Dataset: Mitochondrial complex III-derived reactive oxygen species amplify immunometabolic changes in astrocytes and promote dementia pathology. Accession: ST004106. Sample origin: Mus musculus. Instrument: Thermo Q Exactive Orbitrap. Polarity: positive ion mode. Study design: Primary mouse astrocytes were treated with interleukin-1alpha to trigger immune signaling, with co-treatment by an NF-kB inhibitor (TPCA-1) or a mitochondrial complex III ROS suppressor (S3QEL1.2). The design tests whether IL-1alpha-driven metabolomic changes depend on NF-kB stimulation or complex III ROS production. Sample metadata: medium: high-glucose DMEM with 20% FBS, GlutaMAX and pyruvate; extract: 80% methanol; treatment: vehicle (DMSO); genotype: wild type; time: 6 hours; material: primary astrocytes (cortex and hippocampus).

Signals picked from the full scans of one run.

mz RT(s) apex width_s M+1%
132.077 598 1.9e8 15 0
90.055 598 1.3e7 5 -
83.060 598 3.8e6 12 -
200.072 598 1.0e6 12 25
692.250 598 4.8e5 7 26
486.168 598 4.8e5 8 57
133.080 599 8.6e6 14 1
133.074 599 2.2e6 8 6
399.137 599 1.9e6 9 24
339.607 599 1.9e6 6 34
110.071 599 1.5e6 4 -
136.048 599 1.1e6 11 -
168.076 599 7.4e5 15 -
357.613 599 4.9e5 7 60
154.058 601 3.3e6 11 6
74.060 601 2.3e6 6 -
340.606 601 4.6e5 7 -
90.055 602 2.6e7 5 -
217.129 602 7.5e5 14 12
120.062 602 5.5e5 14 -
468.141 602 5.3e5 13 -
129.066 603 4.6e6 13 5
157.074 603 2.2e6 6 -
270.586 603 1.7e6 11 37
435.148 603 1.3e6 11 26
105.042 603 7.9e5 9 -
252.077 603 5.6e5 12 -
120.060 603 5.1e5 7 -
380.151 604 1.1e6 9 22
261.093 604 6.5e5 13 16
202.056 604 5.5e5 18 -
120.065 605 9.5e7 13 5
102.055 605 7.4e6 14 5
74.060 605 3.0e6 12 4
156.085 605 8.9e5 13 -
214.067 606 8.1e5 11 -
161.092 606 6.5e5 14 -
331.606 606 4.8e5 11 55
156.077 608 2.7e8 17 7
90.055 608 4.4e7 13 3
110.071 608 7.4e6 14 10
380.165 608 4.0e6 12 14
441.156 608 7.5e5 14 -
194.032 608 5.3e5 17 -
203.052 609 3.7e6 14 6
157.074 609 2.9e6 13 8
402.147 609 2.2e6 13 16
131.081 609 1.4e6 13 -
120.061 609 5.4e5 6 -
322.098 609 4.9e5 19 -
199.056 609 4.8e5 18 -
178.058 610 1.2e7 17 6
105.042 610 1.0e6 6 -
244.079 610 9.0e5 15 15
247.057 610 5.9e5 11 -
175.119 610 5.3e5 25 -
391.101 611 3.4e6 15 14
156.071 611 1.9e6 21 -
156.082 611 1.7e6 14 -
390.105 611 8.2e5 15 -
234.077 612 2.7e6 20 -
335.094 612 1.9e6 14 12
251.054 612 1.2e6 8 9
114.091 612 9.5e5 26 -
156.071 612 9.5e5 13 -
130.086 613 8.7e5 17 8
81.045 613 8.4e5 34 7
407.075 613 4.6e5 17 -
189.123 615 8.0e5 13 11
146.092 615 7.3e5 15 -
241.016 616 6.1e5 8 -
312.059 616 4.6e5 10 18
98.071 617 1.0e6 90 6
114.091 617 9.6e5 51 -
169.058 619 5.0e6 8 5
112.023 619 6.3e5 14 -
92.016 619 4.6e5 15 -
163.133 621 3.1e6 386 -
235.041 621 5.3e5 9 -
185.032 621 5.1e5 7 11
84.044 623 5.7e6 4 -
229.118 623 2.5e6 21 13
293.145 623 8.8e5 5 -
349.117 623 7.6e5 6 14
103.086 623 7.1e5 14 -
131.118 623 5.7e5 6 -
117.066 623 4.7e5 14 -
110.027 624 1.2e7 14 -
282.118 624 2.4e6 9 6
148.004 624 1.4e6 20 -
147.063 624 5.9e5 6 -
198.097 624 4.4e5 5 -
290.134 625 6.4e6 14 13
130.044 625 1.5e6 7 -
252.107 625 8.0e5 8 -
167.048 627 3.9e6 16 6
336.052 627 1.9e6 20 -
552.059 627 9.9e5 18 -
501.052 627 9.2e5 21 -
388.033 627 4.8e5 8 -
